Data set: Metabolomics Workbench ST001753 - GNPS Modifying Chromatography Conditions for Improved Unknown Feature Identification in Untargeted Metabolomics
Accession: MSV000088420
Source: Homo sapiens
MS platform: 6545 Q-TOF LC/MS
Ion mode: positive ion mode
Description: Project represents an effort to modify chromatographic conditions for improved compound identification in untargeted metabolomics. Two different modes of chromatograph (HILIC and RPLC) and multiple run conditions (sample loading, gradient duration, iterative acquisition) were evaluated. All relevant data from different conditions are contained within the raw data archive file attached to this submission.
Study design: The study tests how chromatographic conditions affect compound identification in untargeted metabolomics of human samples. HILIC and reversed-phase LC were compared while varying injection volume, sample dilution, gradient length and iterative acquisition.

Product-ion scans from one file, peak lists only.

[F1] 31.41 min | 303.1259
strong (>30%): 119.085 131.084 211.146 227.062 257.098 257.122 257.164 285.184
medium (5-30%): 81.071 93.067 95.085 107.082 120.043 123.116 143.084 170.063 171.971 172.972 174.862 183.112 185.130 186.121 188.069 201.105 212.104 219.005 224.906 225.156 226.085 226.104 229.131 239.169 243.111 243.134 258.097 267.166

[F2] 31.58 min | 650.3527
strong (>30%): 650.349
medium (5-30%): 72.080 333.143 435.175 441.091 474.173 507.290 544.270 550.957 566.120 600.811 633.838 641.354 642.136
weak (<5%): 110.071 123.054 133.087 143.080 155.081 175.118 212.926 389.274 411.229 427.490 435.505 455.863 473.237 481.069 525.260 563.643 611.932 618.357 632.833 633.180 641.847 642.648

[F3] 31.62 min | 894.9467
strong (>30%): 894.942
weak (<5%): 101.072 105.065 750.861 886.427

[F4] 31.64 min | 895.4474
strong (>30%): 895.443
weak (<5%): 44.049 70.065 72.081 86.096 155.074 275.030 311.132 615.784 811.558 818.391 828.768 859.402 862.472 866.478 885.942

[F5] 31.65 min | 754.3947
strong (>30%): 639.359 639.863
medium (5-30%): 186.086 187.142 189.081 215.136 267.147 285.128 286.125 544.608 640.360 693.384 699.058 727.542 754.401
weak (<5%): 195.100 211.144 257.135 258.137 261.147 552.270 630.349 690.788 712.427

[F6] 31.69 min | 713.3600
strong (>30%): 713.359
medium (5-30%): 147.072 175.118 213.094 501.309 519.315 537.320 547.034 690.770 695.338
weak (<5%): 60.045 110.071 215.107 230.103 319.690 343.168 345.183 358.170 386.243 472.165 483.291 517.318 538.327 565.210 581.136 593.914 601.134 610.813 637.344 647.221 675.305 675.345 677.345 696.248 696.338 697.200

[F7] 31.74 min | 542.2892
strong (>30%): 86.096
medium (5-30%): 87.101 132.101 245.183 267.104 299.050 308.158 356.106 365.695 366.232 397.186 405.700 421.239 463.118
weak (<5%): 72.080 84.044 249.090 312.172 326.146 333.169 430.718 452.143 472.241 495.215 497.020

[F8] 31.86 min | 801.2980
strong (>30%): 801.293
medium (5-30%): 44.048 119.086 333.182 348.010 355.069 451.187 480.249 531.727 549.179 634.203 646.768 647.710 668.228 686.734 687.363 695.932 701.017 708.106 718.303 761.391 768.282 771.791 785.797 790.819 791.310 792.788 793.294
weak (<5%): 278.094 569.335 595.764 660.153 753.274 790.330 791.819 792.414

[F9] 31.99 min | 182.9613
strong (>30%): 51.941 67.935 96.937 97.945 123.080
medium (5-30%): 56.942 66.939 69.952 71.047 81.072 85.945 93.973 95.085 105.070 109.102 122.953 122.976 137.067 137.961 138.993 155.081 165.085
weak (<5%): 98.968 106.949

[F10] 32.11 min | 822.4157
strong (>30%): 822.411
medium (5-30%): 265.134 349.221 655.865 656.367 671.029 682.829 773.232 788.746 794.411 803.655 804.340 804.411 812.891 816.992
weak (<5%): 280.086 416.294 478.259 567.694 627.249 635.335 636.331 666.856 674.264 688.342 709.014 721.301 725.333 737.341 755.193 764.408 770.365 776.891 805.401 806.497 813.805

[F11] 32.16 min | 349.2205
strong (>30%): 208.139 251.151 264.132 297.098 349.220
medium (5-30%): 60.045 64.976 72.082 99.079 110.072 120.080 137.045 175.085 177.127 183.075 199.049 204.135 216.177 220.145 221.124 239.114 256.113 272.055 272.126 284.119 289.111 291.111 296.085 307.874 308.102 316.137 331.207 332.116 332.198 337.029 337.058

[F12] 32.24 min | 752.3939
strong (>30%): 752.390
medium (5-30%): 126.054 129.101 136.075 144.063 204.086 257.123 327.131 440.215 538.631 619.243 640.762 684.595 684.688 685.036 685.364 746.376
weak (<5%): 249.100 298.075 328.135 452.180 483.100 500.146 555.255 558.803 581.814 610.323 621.248 636.781 641.754 667.294 678.993 696.312 724.396 734.360 735.386

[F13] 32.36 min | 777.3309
strong (>30%): 72.081 175.118 240.133 246.153 268.125 333.187 480.254 643.771 684.344 685.348 741.268 768.319
medium (5-30%): 70.031 73.083 231.059 259.089 330.126 334.190 411.115 480.170 498.177 499.177 504.136 576.206 606.333 612.214 627.318 644.267 669.208 723.257 724.234 742.262 755.305 760.294 768.833 771.903

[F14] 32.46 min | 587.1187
strong (>30%): 70.064 193.917 234.947 255.208
medium (5-30%): 113.961 133.099 159.115 173.131 175.146 185.130 199.145 202.996 208.928 244.105 253.941 254.202 256.210 323.103 337.113 349.216 367.106 388.058 407.090 411.101 411.159 425.104 437.905 489.211 504.125 505.038 523.258 544.805 569.243 572.306 573.295 575.476

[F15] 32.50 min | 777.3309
strong (>30%): 246.154 333.187 480.251 684.344 769.320
medium (5-30%): 70.064 175.117 217.094 240.132 246.081 247.034 305.142 318.109 383.154 409.131 456.117 480.169 481.248 498.175 519.114 528.146 541.205 595.189 595.215 644.278 653.256 668.216 685.342 685.365 699.042 715.296 741.267 745.615 755.300 768.325 768.809

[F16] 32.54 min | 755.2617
strong (>30%): 585.263 755.258
medium (5-30%): 70.064 285.121 298.130 300.139 311.210 423.140 584.259 586.258 665.910 709.469 719.266 735.358 736.996 753.157
weak (<5%): 342.188 385.252 597.140 662.749 728.338 737.262

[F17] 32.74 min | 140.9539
strong (>30%): 55.946 67.935
medium (5-30%): 44.021 51.940 54.947 56.943 58.943 67.053 81.069 95.012 96.974 99.934 108.960 115.052 127.899
weak (<5%): 73.028 77.039 100.930 120.954

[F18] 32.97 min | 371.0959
strong (>30%): 236.023 295.076 339.064
medium (5-30%): 60.082 73.046 85.027 103.936 104.907 111.042 123.103 129.054 136.113 143.103 147.120 148.119 162.133 204.802 226.086 235.228 237.071 267.074 277.063 285.090 296.079 311.098 312.134 312.159 313.058 314.835 325.041
weak (<5%): 123.040 139.036 162.017 275.043 307.152 340.056

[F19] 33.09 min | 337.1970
strong (>30%): 84.960 261.143 319.189 337.196
medium (5-30%): 44.050 109.100 114.967 123.112 177.031 178.081 181.081 202.104 203.100 209.080 210.101 230.843 237.145 238.014 240.169 245.081 247.012 248.038 261.827 263.080 279.155 291.040 294.048 335.168
weak (<5%): 59.930 218.028 228.095 260.187 320.118

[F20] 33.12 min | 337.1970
strong (>30%): 84.959 261.144 319.190 337.195
medium (5-30%): 60.046 74.058 85.028 87.063 123.042 123.081 131.073 151.075 155.070 155.085 173.128 179.065 181.081 203.098 205.042 233.149 234.104 247.998 248.033 252.906 253.162 263.071 291.041 293.131 294.046 308.266 335.167
weak (<5%): 210.084 292.157

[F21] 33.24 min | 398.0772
strong (>30%): 398.075
medium (5-30%): 44.050 69.069 81.071 83.062 86.098 93.068 114.065 116.069 123.038 130.063 131.048 159.095 160.093 162.096 171.068 195.025 213.074 225.075 228.087 236.102 248.108 251.151 288.197 295.801 300.054 306.087 321.147 321.175 324.082 329.969 338.947 345.137 351.131 356.962 370.255

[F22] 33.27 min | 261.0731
strong (>30%): 42.021 51.940 105.070 126.090 166.872 171.875 185.025 215.101 217.028 219.137 221.809 243.065 248.799
medium (5-30%): 52.940 57.059 110.974 112.085 119.048 144.039 151.071 173.095 173.866 199.083 213.033
weak (<5%): 129.073

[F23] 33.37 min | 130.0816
strong (>30%): 56.943
medium (5-30%): 41.040 55.935 59.930 60.938 71.930 72.937 97.968 100.956
weak (<5%): 55.054

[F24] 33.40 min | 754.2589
strong (>30%): 584.259 754.254
medium (5-30%): 184.069 226.114 285.121 286.127 298.129 300.141 355.166 470.970 567.235 569.232 585.263 613.285 632.762 635.259 653.913 726.894 730.311 736.255 739.295 745.281
weak (<5%): 86.096 445.132 583.259 649.747 696.835 745.902

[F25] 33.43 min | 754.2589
strong (>30%): 584.260 754.258
medium (5-30%): 182.083 185.052 204.219 226.118 253.077 258.109 283.098 285.120 435.030 472.281 490.514 529.606 536.309 572.175 579.129 607.648 607.756 608.242 614.036 615.235 618.236 654.008 655.818 662.233 712.958 713.389 722.459 727.197 730.319 736.293 736.649 742.560 744.799 744.850

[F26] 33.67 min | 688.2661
strong (>30%): 355.126 356.127
medium (5-30%): 72.080 121.067 173.125 231.170 283.133 323.097 324.100 447.271 486.209 525.783 605.334 648.277 663.335 671.121 679.325 682.337
weak (<5%): 415.210 473.025 496.069 585.969 645.040

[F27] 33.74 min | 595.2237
strong (>30%): 355.126
medium (5-30%): 70.063 100.112 137.068 166.084 173.128 189.080 214.996 235.104 263.088 264.150 279.102 323.097 363.288 374.095 378.124 379.116 403.036 419.111 419.137 421.130 422.652 435.135 508.156 521.203 531.285 554.169 555.157 560.177
weak (<5%): 44.049 106.049 393.147 420.129 425.957 455.856 536.144

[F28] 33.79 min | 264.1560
strong (>30%): 83.951 86.066 109.050 109.977 134.990 145.063 147.113 151.003 157.870 163.072 186.097 191.018 204.109 264.152
medium (5-30%): 58.065 71.047 91.051 129.908 148.085 156.030 158.081 162.102 164.077 172.861 183.920 187.954 192.938 201.854 202.076 202.870 204.173 204.979 205.063

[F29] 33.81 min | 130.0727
strong (>30%): 56.942
medium (5-30%): 55.934 59.930 71.929 72.936 77.039
weak (<5%): 56.963 65.940 84.080 86.940 97.968

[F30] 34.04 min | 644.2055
strong (>30%): 167.084 323.100 355.125
medium (5-30%): 84.079 148.039 182.009 234.160 248.101 279.108 312.067 356.121 417.192 506.958 582.135 613.275 618.266 628.897
weak (<5%): 159.090 313.127 415.191 561.190

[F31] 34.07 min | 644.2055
strong (>30%): 312.066 323.099 355.124
medium (5-30%): 70.067 159.087 167.083 248.101 279.110 288.873 316.163 324.108 356.122 415.234 529.277 572.004 576.657 617.790
weak (<5%): 160.094 267.165 311.183 313.061 313.157 637.654

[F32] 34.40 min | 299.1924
strong (>30%): 70.957 79.056 83.048 84.960 85.030 86.095 100.076 100.112 107.083 131.085 147.083 152.893 157.102 164.872 164.894 167.106 171.112 172.904 177.159 179.106 180.863 187.146 196.138 197.129 205.889 211.105 222.159 224.916 226.137 226.871 239.137 240.880 252.791 256.120 257.123 283.104

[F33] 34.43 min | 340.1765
strong (>30%): 340.177
medium (5-30%): 69.069 114.004 147.115 173.097 183.113 195.101 213.921 264.865 276.833 298.142
weak (<5%): 95.051 122.065 123.041 151.036 176.052 178.097 210.876 214.912 218.865 226.024 234.107 240.083 249.013 263.235 268.817 276.906 291.080 293.118 309.151 331.178 338.149

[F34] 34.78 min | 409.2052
strong (>30%): 55.054 71.069 86.095 100.113 107.086 109.027 109.067 120.966 123.116 135.040 167.080 181.084 183.143 191.068 191.110 195.148 197.982 243.100 245.088 251.082 261.108 264.095 273.123 277.104 287.249 301.046 303.103 325.128 329.063 329.089 337.757 363.171 366.763 374.065 392.065 405.077

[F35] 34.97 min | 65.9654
strong (>30%): 65.965
medium (5-30%): 66.142
weak (<5%): 65.998

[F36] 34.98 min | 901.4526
strong (>30%): 364.160 465.208 782.384 869.842 870.021 883.304 884.476 901.447
medium (5-30%): 84.044 88.041 136.074 187.110 488.243 489.258 538.288 617.304 621.749 634.319 635.325 781.387 783.392 791.080 804.319 818.892 819.252 857.717 871.401 872.994 875.018 883.429 888.023 889.697 891.716 896.824 897.465 898.137

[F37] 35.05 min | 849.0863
strong (>30%): 849.081
weak (<5%): 44.049 70.066 86.094 175.114 185.124 200.110 204.082 240.168 422.721 715.682 716.014 716.346 748.345 788.371 820.915 828.412 832.618 843.421

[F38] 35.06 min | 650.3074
strong (>30%): 639.537 639.792 650.303
medium (5-30%): 72.081 86.098 104.051 113.087 157.132 184.122 185.126 197.127 218.136 232.139 347.227 408.184 427.213 427.672 462.247 540.950 548.201 559.805 574.995 593.764 602.996 621.760 635.286 638.801 640.040 641.284 646.005 646.044 646.304

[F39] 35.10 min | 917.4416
strong (>30%): 811.363 811.862
medium (5-30%): 211.140 261.120 281.226 325.109 331.195 355.153 584.228 634.287 738.108 802.832 803.345 812.362 826.185 867.834
weak (<5%): 430.232 639.276 892.068

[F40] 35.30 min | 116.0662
strong (>30%): 55.935 70.065
medium (5-30%): 56.942 58.934 60.986 65.940 71.929 74.938 91.053
weak (<5%): 51.939 73.938
